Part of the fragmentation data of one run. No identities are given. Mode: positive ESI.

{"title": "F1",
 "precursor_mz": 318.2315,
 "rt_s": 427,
 "mass": [83.0873, 107.0843, 121.1002, 110.9745, 189.0398, 97.0993, 149.1305, 95.0849, 203.1766, 146.9977],
 "intensity": [999, 703, 675, 647, 647, 642, 642, 614, 608, 597]}

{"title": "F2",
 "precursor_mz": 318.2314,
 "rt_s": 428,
 "mass": [95.0859, 109.1004, 81.0709, 149.1331, 121.0986, 123.1170, 147.1185, 175.1498],
 "intensity": [999, 988, 668, 519, 480, 430, 425, 425]}

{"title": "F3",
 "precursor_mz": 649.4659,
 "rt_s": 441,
 "mass": [649.4644, 335.2202, 337.2380, 647.4660],
 "intensity": [999, 42, 31, 30]}

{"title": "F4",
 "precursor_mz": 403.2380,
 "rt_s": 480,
 "mass": [373.1913, 188.1071, 228.1373, 403.2372, 174.0910, 202.1233, 213.1137, 388.2152, 374.1966, 387.2079],
 "intensity": [999, 846, 669, 638, 498, 398, 363, 326, 261, 246]}

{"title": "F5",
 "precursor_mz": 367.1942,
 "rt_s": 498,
 "mass": [367.1935, 267.0906, 97.9684, 179.0375, 105.0014, 209.0500],
 "intensity": [999, 65, 54, 48, 48, 45]}

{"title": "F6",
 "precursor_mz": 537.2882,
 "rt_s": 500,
 "mass": [537.2859, 509.2906, 510.2908, 437.2717, 522.2576, 508.2514, 523.2698, 89.0607, 511.2963, 422.2492],
 "intensity": [999, 274, 87, 65, 58, 37, 32, 25, 20, 19]}

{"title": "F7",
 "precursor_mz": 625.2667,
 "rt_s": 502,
 "mass": [622.0292, 623.0316, 540.0063, 477.9895, 558.0158],
 "intensity": [999, 232, 124, 47, 39]}

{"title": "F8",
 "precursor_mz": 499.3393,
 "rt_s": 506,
 "mass": [499.3400, 372.2173, 497.3407, 484.3033, 373.2169, 242.1174, 497.2666, 155.0116, 218.1142],
 "intensity": [999, 127, 30, 21, 17, 15, 13, 12, 12]}

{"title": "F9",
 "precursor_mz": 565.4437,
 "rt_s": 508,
 "mass": [565.4444, 293.2083, 295.2232, 294.2122, 296.2272],
 "intensity": [999, 141, 114, 31, 20]}

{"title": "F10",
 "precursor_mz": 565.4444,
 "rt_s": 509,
 "mass": [565.4446, 293.2080, 295.2230, 294.2119, 296.2263, 563.2716, 562.4893, 563.4074, 562.4203],
 "intensity": [999, 130, 107, 28, 16, 8, 7, 6, 5]}

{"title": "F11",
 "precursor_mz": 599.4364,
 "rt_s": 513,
 "mass": [337.2047, 319.1912, 338.2086, 355.2146, 320.1994, 279.2352, 261.2231],
 "intensity": [999, 366, 158, 97, 97, 89, 46]}

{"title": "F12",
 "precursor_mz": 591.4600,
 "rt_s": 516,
 "mass": [591.4602, 293.2079, 321.2401, 294.2107, 322.2424],
 "intensity": [999, 133, 119, 23, 22]}

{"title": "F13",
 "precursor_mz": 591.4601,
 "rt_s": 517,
 "mass": [591.4603, 293.2076, 321.2401, 533.2537, 322.2425, 294.2128, 534.2562],
 "intensity": [999, 128, 110, 36, 27, 22, 8]}

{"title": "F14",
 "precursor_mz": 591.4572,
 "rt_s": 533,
 "mass": [591.4598, 589.4427, 319.2240, 295.2216, 306.2767, 320.2285, 293.2076, 321.2403, 291.1929, 533.2497],
 "intensity": [999, 758, 522, 245, 174, 111, 103, 97, 70, 51]}

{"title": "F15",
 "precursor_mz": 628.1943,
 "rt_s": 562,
 "mass": [355.0694, 223.0628, 299.0611, 285.0086, 356.0701, 371.1007, 225.0421, 359.0284, 357.0683, 281.0518],
 "intensity": [999, 607, 481, 375, 369, 281, 225, 208, 201, 175]}

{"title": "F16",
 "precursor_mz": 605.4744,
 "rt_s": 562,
 "mass": [605.4755, 307.2259, 321.2407, 308.2289, 603.4091, 322.2451, 235.2081],
 "intensity": [999, 162, 99, 30, 17, 12, 6]}

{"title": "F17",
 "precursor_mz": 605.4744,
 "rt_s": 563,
 "mass": [605.4769, 307.2243, 321.2390, 308.2297, 603.4019, 322.2411, 87.0445],
 "intensity": [999, 136, 76, 36, 33, 29, 22]}

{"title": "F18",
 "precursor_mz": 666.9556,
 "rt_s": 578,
 "mass": [87.0440, 203.1282, 646.4249, 647.4224],
 "intensity": [999, 235, 219, 168]}

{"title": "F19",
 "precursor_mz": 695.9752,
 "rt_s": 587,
 "mass": [87.0438, 203.1277, 261.1720, 226.9475],
 "intensity": [999, 493, 306, 202]}

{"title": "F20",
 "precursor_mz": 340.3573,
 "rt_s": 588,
 "mass": [340.3568, 88.0766],
 "intensity": [999, 101]}

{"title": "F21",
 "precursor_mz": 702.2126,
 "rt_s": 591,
 "mass": [355.0695, 223.0629, 299.0603, 285.0086, 356.0689, 698.9514, 359.0288, 371.1018, 699.4620, 225.0430],
 "intensity": [999, 525, 465, 384, 360, 358, 257, 208, 186, 184]}

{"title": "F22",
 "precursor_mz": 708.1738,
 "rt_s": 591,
 "mass": [708.1693, 706.1523, 706.4890, 705.4579, 358.0715, 355.0741, 357.0708, 223.0636, 75.0444, 361.0274],
 "intensity": [999, 372, 357, 185, 177, 130, 128, 124, 92, 92]}

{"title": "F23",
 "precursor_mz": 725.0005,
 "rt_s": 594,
 "mass": [87.0437, 203.1263, 704.9662, 533.3328, 117.0881],
 "intensity": [999, 342, 280, 265, 229]}

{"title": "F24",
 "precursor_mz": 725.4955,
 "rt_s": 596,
 "mass": [87.0442, 203.1278, 88.0478, 117.0905, 233.1757, 309.2778, 319.2109],
 "intensity": [999, 349, 264, 225, 178, 130, 124]}

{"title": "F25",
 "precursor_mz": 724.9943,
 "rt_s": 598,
 "mass": [87.0450, 203.1278, 117.0890, 704.9680, 233.1749, 200.1203, 417.2493],
 "intensity": [999, 421, 304, 271, 245, 229, 216]}

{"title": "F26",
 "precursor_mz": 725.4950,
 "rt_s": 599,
 "mass": [87.0449, 203.1275, 117.0930, 341.1937, 457.2704, 233.1745],
 "intensity": [999, 340, 235, 213, 205, 190]}

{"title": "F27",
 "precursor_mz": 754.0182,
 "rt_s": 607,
 "mass": [87.0444, 203.1242, 117.0904, 200.1251],
 "intensity": [999, 536, 310, 248]}

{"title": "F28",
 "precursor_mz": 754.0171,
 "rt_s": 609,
 "mass": [87.0432, 203.1255, 117.0926, 417.2453],
 "intensity": [999, 428, 359, 272]}

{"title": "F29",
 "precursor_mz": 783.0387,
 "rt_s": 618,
 "mass": [87.0451, 781.1860, 203.1275, 357.0632, 175.1280, 117.0917, 224.0623, 707.4513, 233.1767],
 "intensity": [999, 730, 411, 229, 202, 174, 164, 154, 144]}

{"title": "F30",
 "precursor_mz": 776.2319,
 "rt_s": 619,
 "mass": [355.0694, 299.0621, 359.0284, 356.0700, 223.0628, 429.0856, 371.1014, 285.0101, 357.0645, 281.0511],
 "intensity": [999, 634, 418, 390, 359, 301, 286, 282, 232, 229]}

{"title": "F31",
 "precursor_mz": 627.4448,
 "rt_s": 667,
 "mass": [226.9512, 158.9659, 621.4203, 624.0357, 409.2640, 352.8062, 505.3426, 447.2924, 355.0653, 625.9310],
 "intensity": [999, 785, 665, 661, 548, 438, 424, 404, 378, 368]}

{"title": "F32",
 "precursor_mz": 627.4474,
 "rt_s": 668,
 "mass": [447.2938, 226.9508, 624.0269, 389.2517, 158.9649, 90.9758, 621.4198, 505.3318, 583.3936, 409.2648],
 "intensity": [999, 923, 734, 650, 618, 574, 530, 481, 481, 417]}

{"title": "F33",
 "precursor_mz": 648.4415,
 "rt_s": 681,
 "mass": [648.4441, 158.9647, 389.2524, 563.3806, 447.2850, 175.1303, 226.9494, 622.4160, 90.9777, 380.2416],
 "intensity": [999, 63, 63, 63, 54, 53, 51, 49, 48, 46]}

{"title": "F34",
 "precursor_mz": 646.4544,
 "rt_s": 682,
 "mass": [226.9511, 621.4235, 175.1337, 447.2944, 409.2667, 467.3098, 622.4280, 389.2552, 117.0915, 505.3261],
 "intensity": [999, 681, 648, 640, 612, 522, 510, 489, 469, 416]}

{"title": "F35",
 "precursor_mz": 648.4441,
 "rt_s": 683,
 "mass": [648.4428, 226.9499, 389.2502, 447.2869, 505.3285, 409.2656, 175.1302, 117.0898, 563.3735, 621.4226],
 "intensity": [999, 87, 77, 72, 65, 63, 59, 58, 53, 49]}

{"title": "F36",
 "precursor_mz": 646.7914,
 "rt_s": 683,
 "mass": [117.0899, 158.9639, 447.2934, 226.9492, 621.4155, 438.2866, 563.3688, 505.3244, 622.4269, 389.2548],
 "intensity": [999, 828, 687, 668, 487, 475, 475, 464, 379, 371]}

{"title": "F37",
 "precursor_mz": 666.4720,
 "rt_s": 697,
 "mass": [226.9512, 158.9640, 621.4238, 505.3420, 294.9419, 90.9736, 157.1043, 389.2499, 563.3838, 648.1005],
 "intensity": [999, 597, 178, 167, 163, 151, 141, 136, 128, 121]}

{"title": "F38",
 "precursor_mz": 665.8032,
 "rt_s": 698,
 "mass": [226.9494, 158.9636, 117.0894, 90.9771, 447.2935, 389.2487, 467.3135, 87.0457, 663.4408, 233.1721],
 "intensity": [999, 472, 293, 256, 220, 200, 175, 168, 135, 124]}

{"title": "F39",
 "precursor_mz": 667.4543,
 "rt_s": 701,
 "mass": [667.4553, 226.9521, 158.9639, 87.0459, 389.2547, 447.2917, 563.3676, 438.2867, 380.2506, 505.3329],
 "intensity": [999, 207, 151, 69, 50, 50, 48, 46, 43, 38]}

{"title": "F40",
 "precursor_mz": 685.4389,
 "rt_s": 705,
 "mass": [685.4360, 226.9496, 667.4659, 158.9651, 162.9948, 175.0315, 668.1415, 667.7914, 90.9759, 682.8000],
 "intensity": [999, 153, 94, 86, 61, 61, 60, 58, 54, 53]}

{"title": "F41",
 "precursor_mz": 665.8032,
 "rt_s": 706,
 "mass": [226.9495, 158.9630, 438.2882, 505.3342, 621.4182, 409.2685, 380.2467, 447.2889, 389.2469, 99.0795],
 "intensity": [999, 725, 258, 236, 231, 229, 206, 149, 146, 144]}

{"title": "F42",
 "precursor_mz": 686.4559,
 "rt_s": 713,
 "mass": [686.4554, 226.9521, 87.0453, 668.1294, 90.9778, 467.3074, 158.9640, 117.0918, 438.2905, 243.9405],
 "intensity": [999, 167, 128, 90, 89, 88, 80, 68, 66, 65]}

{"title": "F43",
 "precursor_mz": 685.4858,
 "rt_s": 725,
 "mass": [226.9500, 447.2961, 158.9619, 409.2607, 505.3363, 389.2500, 563.3685, 621.4139, 679.4639, 409.7755],
 "intensity": [999, 671, 633, 576, 546, 524, 502, 467, 415, 413]}

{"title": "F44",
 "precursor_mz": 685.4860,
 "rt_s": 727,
 "mass": [679.4636, 447.2900, 158.9629, 226.9507, 409.2687, 505.3385, 389.2486, 117.0923, 438.2842, 313.2011],
 "intensity": [999, 948, 873, 859, 769, 727, 664, 643, 631, 539]}

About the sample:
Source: Mus musculus
Acquired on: maXis
Preparation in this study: C18 reversed-phase UHPLC, Bruker maXis Impact QTOF, positive polarity LC-MS/MS.
Study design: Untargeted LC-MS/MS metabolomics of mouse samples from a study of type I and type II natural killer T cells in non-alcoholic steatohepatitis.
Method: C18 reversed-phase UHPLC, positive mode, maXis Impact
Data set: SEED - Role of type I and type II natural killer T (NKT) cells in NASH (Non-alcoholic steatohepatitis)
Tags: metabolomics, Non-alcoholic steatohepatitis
